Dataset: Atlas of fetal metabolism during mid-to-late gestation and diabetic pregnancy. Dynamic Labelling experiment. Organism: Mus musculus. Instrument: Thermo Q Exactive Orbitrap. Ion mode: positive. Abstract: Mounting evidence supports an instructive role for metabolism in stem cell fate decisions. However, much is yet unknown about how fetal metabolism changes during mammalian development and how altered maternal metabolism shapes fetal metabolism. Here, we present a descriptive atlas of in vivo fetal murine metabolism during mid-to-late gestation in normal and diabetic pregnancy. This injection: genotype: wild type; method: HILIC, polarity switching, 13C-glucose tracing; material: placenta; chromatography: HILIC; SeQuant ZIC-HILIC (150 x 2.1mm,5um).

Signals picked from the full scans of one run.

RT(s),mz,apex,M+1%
141,143.0813,3.9e4,-
141,80.9483,1.6e4,-
141,134.0809,1.6e4,-
141,121.0396,1.1e4,-
141,120.0556,1.0e4,-
141,292.0348,9.5e3,-
141,314.0165,5.6e3,-
144,169.0605,1.4e4,-
144,82.9453,6.2e3,-
144,187.0961,5.1e3,-
144,99.0807,4.1e3,-
147,144.9819,5.7e4,-
147,86.0604,5.2e4,-
147,136.0615,4.1e4,-
147,112.1081,3.0e4,-
147,146.9800,2.6e4,-
150,124.0868,3.1e4,-
154,130.0861,5.6e4,-
154,136.0388,4.8e4,-
154,170.0921,1.2e4,-
154,504.8032,8.3e3,-
154,285.2889,7.4e3,-
154,314.9015,3.7e3,-
157,112.1082,3.8e4,-
157,221.1692,3.4e4,27
157,125.0708,2.8e4,-
157,123.0486,2.1e4,-
157,123.0470,1.7e4,-
157,161.0917,1.0e4,-
157,220.1319,9.9e3,-
157,302.3044,5.9e3,-
157,300.1795,5.6e3,-
157,123.9642,3.6e3,-
161,175.0474,4.0e4,-
161,206.0808,2.0e4,-
161,119.0603,1.0e4,-
161,79.0416,9.6e3,-
161,137.0423,9.1e3,-
161,80.0499,8.2e3,-
161,177.0655,7.8e3,-
161,96.0447,6.9e3,-
161,108.0446,6.2e3,-
161,127.1228,4.1e3,-
164,123.0505,6.3e4,-
164,112.1162,4.4e4,-
164,112.9798,1.7e4,-
164,127.0501,1.1e4,-
164,250.8910,8.1e3,-
164,169.0578,8.0e3,-
164,402.0143,5.2e3,-
164,467.9858,5.1e3,-
167,97.0399,6.5e3,-
167,356.8544,4.9e3,-
167,507.9778,3.8e3,-
171,112.1087,3.7e4,-
171,124.0392,2.1e4,-
171,147.0760,1.3e4,-
171,154.0971,5.5e3,-
171,128.9481,4.9e3,-
171,316.1872,4.3e3,-
171,318.2990,3.8e3,-
171,530.8265,3.6e3,-
174,168.0652,3.5e4,-
174,150.0547,2.4e4,-
174,250.0925,6.6e3,-
174,156.9481,6.2e3,-
174,294.9382,5.9e3,-
174,360.9092,5.8e3,-
174,140.0815,4.2e3,-
174,88.0397,3.9e3,-
174,131.1176,3.8e3,-
174,87.0444,3.3e3,-
178,104.1072,6.3e4,-
178,88.0219,4.8e4,-
178,296.0505,1.3e4,-
178,182.0557,1.1e4,-
178,254.1166,1.1e4,-
178,258.9358,9.5e3,-
178,212.1082,8.1e3,-
178,85.0278,6.7e3,-
178,206.1172,6.0e3,-
178,112.1248,5.5e3,-
178,592.8002,5.5e3,-
178,182.0478,5.4e3,-
178,227.1385,5.2e3,-
178,143.0394,5.0e3,-
178,208.1330,4.4e3,-
178,200.0914,4.4e3,-
178,658.7715,4.3e3,-
178,178.0529,4.0e3,-
178,217.1176,3.9e3,-
178,87.0557,3.6e3,-
181,266.1378,4.5e4,17
181,90.0553,4.0e4,-
181,202.1069,3.7e4,-
181,244.1537,3.6e4,13
181,171.0761,1.7e4,-
181,168.0686,1.6e4,-
181,362.0219,1.1e4,-
181,235.1635,8.1e3,-
181,317.9960,7.9e3,-
181,290.1953,7.3e3,-
181,324.9072,6.6e3,-
181,290.8831,6.5e3,-
181,264.0810,6.4e3,-
181,174.1485,6.3e3,-
181,423.9596,5.6e3,-
181,346.2210,4.6e3,-
181,176.0291,3.5e3,-
184,132.0653,5.0e4,8
184,95.0607,4.7e4,-
184,154.0607,1.8e4,-
184,357.9884,1.0e4,-
184,248.1274,9.3e3,-
184,215.0478,4.6e3,-
184,308.0842,4.2e3,-
184,364.8995,4.1e3,-
184,191.1638,3.9e3,-
184,176.0915,3.7e3,-
184,225.1229,3.5e3,-
184,184.9195,2.9e3,-
188,192.0862,1.3e4,-
188,113.0710,1.2e4,-
188,126.0218,1.2e4,-
188,162.9974,8.7e3,-
188,211.9959,8.5e3,-
188,445.1634,6.5e3,-
188,252.0476,5.6e3,-
188,99.0443,4.8e3,-
188,234.0890,3.7e3,-
188,165.0907,3.5e3,-
188,168.1015,3.5e3,-
188,250.9993,3.5e3,-
188,150.1122,2.9e3,-
191,151.0611,6.1e4,7
191,239.1019,1.4e4,-
191,305.0846,9.2e3,-
191,288.1795,7.4e3,-
191,326.3771,6.8e3,-
191,283.1026,6.6e3,-
191,312.1289,6.5e3,-
191,180.0875,5.4e3,-
191,168.0321,4.3e3,-
191,96.0787,3.8e3,-
191,212.1118,3.7e3,-
195,112.1083,3.3e4,-
195,631.8014,1.6e4,-
195,319.1641,1.3e4,-
195,161.1362,3.4e3,-
198,113.0346,1.7e4,-
198,278.1857,8.0e3,-
198,116.1069,5.2e3,-
198,128.1432,4.8e3,-
198,227.0285,4.7e3,-
201,256.1171,5.2e4,-
201,146.0809,1.1e4,-
201,310.1639,9.2e3,-
201,112.1185,7.9e3,-
201,180.0321,6.8e3,-
201,290.0849,5.0e3,-
201,372.0764,4.0e3,-
201,200.2005,3.1e3,-
204,160.1329,4.4e4,-
204,80.9483,1.2e4,-
204,271.1130,9.1e3,-
204,269.1000,8.9e3,-
204,214.1432,6.6e3,-
204,72.0449,6.1e3,-
204,231.0834,4.6e3,-
204,316.1873,4.4e3,-
204,479.1900,4.4e3,-
204,126.0549,3.8e3,-
204,354.2836,3.7e3,-
208,120.0655,2.4e4,-
208,275.1673,4.6e3,-
208,268.0883,4.6e3,-
208,228.9010,4.4e3,-
208,314.1781,4.1e3,-
211,146.0267,6.3e3,-
211,258.1077,5.3e3,-
211,361.1380,4.9e3,-
211,140.9588,4.1e3,-
211,93.0701,3.8e3,-
211,280.0894,3.7e3,-
214,139.0499,2.7e4,-
214,257.1204,8.4e3,-
214,257.1125,6.4e3,-
214,350.8336,5.5e3,-
214,365.1263,4.7e3,-
214,352.8305,4.5e3,-
214,286.8593,4.0e3,-
214,258.2783,3.7e3,-
214,148.0342,3.0e3,-
214,390.8263,3.0e3,-
218,274.1640,3.3e4,-
218,226.9040,1.3e4,-
218,126.0661,1.2e4,-
218,319.1390,1.1e4,-
218,174.0757,7.7e3,-
218,366.2092,7.5e3,-
218,139.0421,6.1e3,-
218,302.1586,5.6e3,-
218,186.9117,5.2e3,-
218,314.0162,5.1e3,-
221,112.1081,3.9e4,-
221,150.1122,2.7e4,-
221,137.0587,6.2e3,-
221,284.8624,5.6e3,-
221,164.0373,5.6e3,-
221,98.9844,4.1e3,-
221,81.0451,3.4e3,-
224,125.0821,1.9e4,-
224,121.0283,6.4e3,-
224,162.0214,4.8e3,-
224,96.0799,3.4e3,-
228,228.0971,4.8e4,18
228,158.0811,2.4e4,-
228,114.0619,1.6e4,-
228,206.1019,1.2e4,-
228,362.0845,7.7e3,-
228,110.0603,7.7e3,-
228,184.0602,7.1e3,-
228,308.0002,6.9e3,-
228,186.0757,6.5e3,-
228,275.0743,6.2e3,-
228,118.0499,5.5e3,-
228,162.0133,5.0e3,-
228,195.1375,4.1e3,-
228,244.1325,3.7e3,-
228,151.0750,3.6e3,-
231,219.0970,4.8e4,-
231,190.0857,4.3e4,-
231,250.0420,3.4e4,-
231,91.0546,2.8e4,-
231,230.1379,2.7e4,-
231,146.1173,2.6e4,-
231,197.9804,2.5e4,-
231,107.0493,2.4e4,-
231,222.1069,1.7e4,-
231,112.1174,1.7e4,-
231,241.0786,1.6e4,-
231,159.0646,1.6e4,-
231,158.1061,1.6e4,-
231,277.1983,1.6e4,-
231,316.0134,1.5e4,-
231,231.1073,1.4e4,-
231,217.1176,1.4e4,-
231,209.0684,1.4e4,-
231,218.1491,1.4e4,-
231,188.0538,1.1e4,-
231,319.1934,1.1e4,-
231,192.1014,1.1e4,-
231,219.1369,1.1e4,-
231,325.1527,9.5e3,-
231,186.0869,8.9e3,-
231,121.0648,8.6e3,-
231,332.3300,8.2e3,-
231,76.0398,8.2e3,-
231,218.1471,8.0e3,-
231,152.0563,7.2e3,-
231,218.1099,6.9e3,-
231,163.0418,6.8e3,-
231,369.0219,6.6e3,-
231,226.0680,6.3e3,-
231,172.1691,6.1e3,-
231,218.1523,5.9e3,-
231,203.0343,5.9e3,-
231,85.0764,5.7e3,-
231,215.1021,5.5e3,-
231,310.1386,5.5e3,-
231,296.1482,5.2e3,-
231,242.0822,5.2e3,-
231,185.1169,4.8e3,-
231,197.1533,4.7e3,-
231,294.0314,3.9e3,-
234,136.0479,4.9e4,-
234,115.0633,3.0e4,-
234,158.1261,2.6e4,-
234,187.1073,2.5e4,-
234,267.1330,2.2e4,-
234,158.1078,2.1e4,-
234,181.0523,2.1e4,-
234,161.0917,1.1e4,-
234,221.1038,8.6e3,-
234,167.0693,6.1e3,-
234,173.0918,5.7e3,-
234,417.1964,5.6e3,-
234,238.1793,4.3e3,-
234,170.0810,4.2e3,-
234,332.1841,4.2e3,-
237,226.0815,3.3e4,-
237,220.1005,1.4e4,-
237,158.0963,1.2e4,-
237,113.0346,1.1e4,-
237,177.0542,1.1e4,-
237,218.1293,1.0e4,-
237,601.3320,8.7e3,-
237,110.0715,7.7e3,-
237,289.0397,7.1e3,-
237,327.0769,5.9e3,-
237,136.1118,5.4e3,-
237,89.0713,4.6e3,-
237,151.0864,4.6e3,-
237,209.0594,4.2e3,-
240,318.1900,6.1e4,-
240,274.9094,5.2e4,-
240,159.1144,3.6e4,-
240,189.0728,3.0e4,-
240,141.1131,2.7e4,-
240,255.1332,2.4e4,-
240,162.1121,1.7e4,-
240,248.0635,1.7e4,-
240,152.0470,1.4e4,-
240,315.2270,9.3e3,-
240,212.0741,8.2e3,-
240,180.1012,7.9e3,-
240,202.0707,6.0e3,-
240,154.0441,5.3e3,-
240,421.1718,4.3e3,-
240,227.2001,3.9e3,-
244,144.9272,5.1e4,-
244,158.1227,4.9e4,-
244,229.1540,4.1e4,-
244,141.0655,2.4e4,-
244,298.1136,2.0e4,-
244,162.0677,1.8e4,-
244,192.1379,1.3e4,-
244,320.0955,1.2e4,-
244,195.9953,1.0e4,-
244,158.1393,9.2e3,-
244,250.8910,7.7e3,-
244,191.1022,7.5e3,-
244,117.1022,7.2e3,-
244,100.0396,6.8e3,-
244,301.1382,6.7e3,-
244,171.1009,3.7e3,-
247,200.0537,1.1e4,-
247,269.0734,9.9e3,-
247,335.1565,6.2e3,-
247,228.1225,6.2e3,-
247,115.0502,5.8e3,-
250,276.1950,5.6e4,-
250,144.0655,5.2e4,-
250,138.0427,4.8e4,-
250,106.0501,4.6e4,-
250,148.0601,4.4e4,-
250,189.0866,4.4e4,-
250,214.0985,4.2e4,-
250,162.0828,3.6e4,-
250,479.3234,3.5e4,-
250,171.0762,2.7e4,-
250,400.2429,2.6e4,33
250,162.0815,2.3e4,-
250,172.0600,2.1e4,-
250,221.0916,1.9e4,-
250,295.0654,1.6e4,-
250,246.1328,1.2e4,-
250,188.1279,1.2e4,-
250,119.0352,9.4e3,-
250,227.1133,9.3e3,-
250,88.0397,6.9e3,-
250,162.0545,6.4e3,-
250,112.1198,6.2e3,-
250,206.0889,5.9e3,-
250,314.0167,5.5e3,-
254,231.0734,5.1e4,-
254,146.0596,4.2e4,-
254,94.0654,3.4e4,-
254,212.0840,3.2e4,-
254,166.0470,2.4e4,-
254,163.0728,2.4e4,-
254,132.1066,2.0e4,-
254,253.0552,2.0e4,-
254,120.0444,1.8e4,-
254,163.0863,1.7e4,-
254,387.9926,1.6e4,-
254,211.0683,1.5e4,-
254,302.3045,1.3e4,-
254,276.1004,1.2e4,-
254,99.0443,1.2e4,-
254,175.0896,8.2e3,-
254,335.1952,7.9e3,-
254,339.9874,6.0e3,-
257,300.2886,3.3e4,-
257,112.1089,3.1e4,-
257,129.0657,1.8e4,-
257,144.9926,1.4e4,-
257,322.0214,1.3e4,-
257,252.0475,1.3e4,-
257,150.0550,1.2e4,-
257,282.0291,1.1e4,-
257,81.0174,1.0e4,-
260,174.1121,4.3e4,-
260,216.0576,4.1e4,-
260,419.3141,3.2e4,-
260,445.1635,2.7e4,-
260,292.0347,1.7e4,-
260,192.0240,1.7e4,-
260,274.0161,1.6e4,-
260,216.0659,1.4e4,-
